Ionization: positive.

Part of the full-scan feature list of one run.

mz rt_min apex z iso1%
102.014 2.68 4.1e1 - -
282.979 2.74 9.9e1 - -
182.046 2.74 4.8e1 - -
228.052 2.75 6.5e1 - -
298.013 2.75 3.8e1 - -
206.043 2.76 4.8e1 - -
186.958 2.79 6.3e1 - -
141.960 2.80 8.7e1 1 17
174.970 2.83 5.6e1 - -
326.087 2.83 4.2e1 - -
225.077 2.83 3.3e1 - -
453.062 2.84 7.7e1 - -
319.129 2.89 4.5e1 - -
186.960 2.90 5.6e1 - -
364.031 2.92 3.7e1 - -
362.035 2.92 1.3e2 - -
695.181 2.92 1.3e2 - -
332.076 2.92 1.2e2 1 22
719.145 2.92 6.4e1 - -
443.992 2.92 4.5e1 - -
483.018 2.92 3.8e1 - -
344.032 2.93 7.2e1 - -
102.017 2.96 3.4e1 - -
284.996 2.98 8.5e1 - -
286.000 2.99 6.4e1 - -
130.066 3.03 5.9e1 - -
111.021 3.04 4.4e1 - -
130.968 3.06 8.2e1 - -
162.041 3.09 9.8e1 - -
132.049 3.09 5.5e1 - -
476.976 3.09 3.8e1 - -
160.079 3.09 3.5e1 - -
196.044 3.09 3.8e1 - -
334.039 3.15 4.5e1 - -
349.105 3.15 3.3e1 - -
186.958 3.16 6.6e1 - -
607.177 3.20 3.6e1 - -
128.952 3.21 7.2e1 - -
193.050 3.22 4.0e1 - -
130.009 3.27 5.0e1 - -
131.049 3.27 1.1e2 1 11
396.053 3.27 5.7e1 - -
378.038 3.27 5.0e1 - -
360.162 3.27 3.9e1 - -
381.092 3.29 5.3e1 - -
307.165 3.30 4.8e1 - -
102.013 3.30 3.6e1 - -
111.021 3.31 4.9e1 - -
381.142 3.35 1.3e2 - -
467.077 3.35 9.9e1 - -
184.117 3.35 8.5e1 - -
871.100 3.35 8.4e1 1 61
942.194 3.35 5.7e1 - -
203.132 3.35 5.6e1 - -
897.124 3.35 4.5e1 - -
665.044 3.35 4.2e1 - -
209.059 3.36 9.9e1 - -
368.103 3.36 7.4e1 - -
239.049 3.36 7.3e1 - -
401.099 3.36 7.2e1 - -
336.115 3.36 6.5e1 - -
189.049 3.36 5.3e1 - -
351.101 3.36 4.0e1 - -
968.097 3.36 3.9e1 - -
174.038 3.36 3.9e1 - -
391.092 3.36 3.6e1 - -
190.052 3.36 3.4e1 - -
393.068 3.37 9.3e1 - -
407.069 3.37 4.4e1 1 30
352.090 3.37 4.3e1 - -
487.009 3.37 3.8e1 - -
367.104 3.38 4.9e1 - -
193.050 3.39 3.4e1 - -
354.005 3.43 8.9e1 - -
139.039 3.43 6.2e1 - -
355.011 3.43 4.3e1 - -
233.983 3.43 3.6e1 - -
440.040 3.44 9.1e1 - -
325.052 3.44 3.9e1 - -
903.278 3.46 1.1e2 1 49
369.115 3.48 1.1e2 - -
130.007 3.50 4.8e1 - -
757.219 3.55 1.2e2 - -
758.233 3.55 4.8e1 - -
102.015 3.56 4.5e1 - -
186.958 3.58 6.9e1 - -
611.148 3.59 3.9e1 - -
277.166 3.62 7.9e1 - -
141.960 3.64 8.0e1 1 9
182.975 3.65 3.6e1 - -
125.024 3.69 4.3e1 - -
130.159 3.69 3.5e1 - -
111.021 3.70 3.9e1 - -
649.086 3.73 4.2e1 - -
434.119 3.74 1.0e2 - -
648.090 3.74 3.8e1 - -
356.117 3.74 1.2e2 - -
409.034 3.74 1.1e2 - -
422.135 3.74 9.8e1 1 44
489.999 3.74 8.4e1 - -
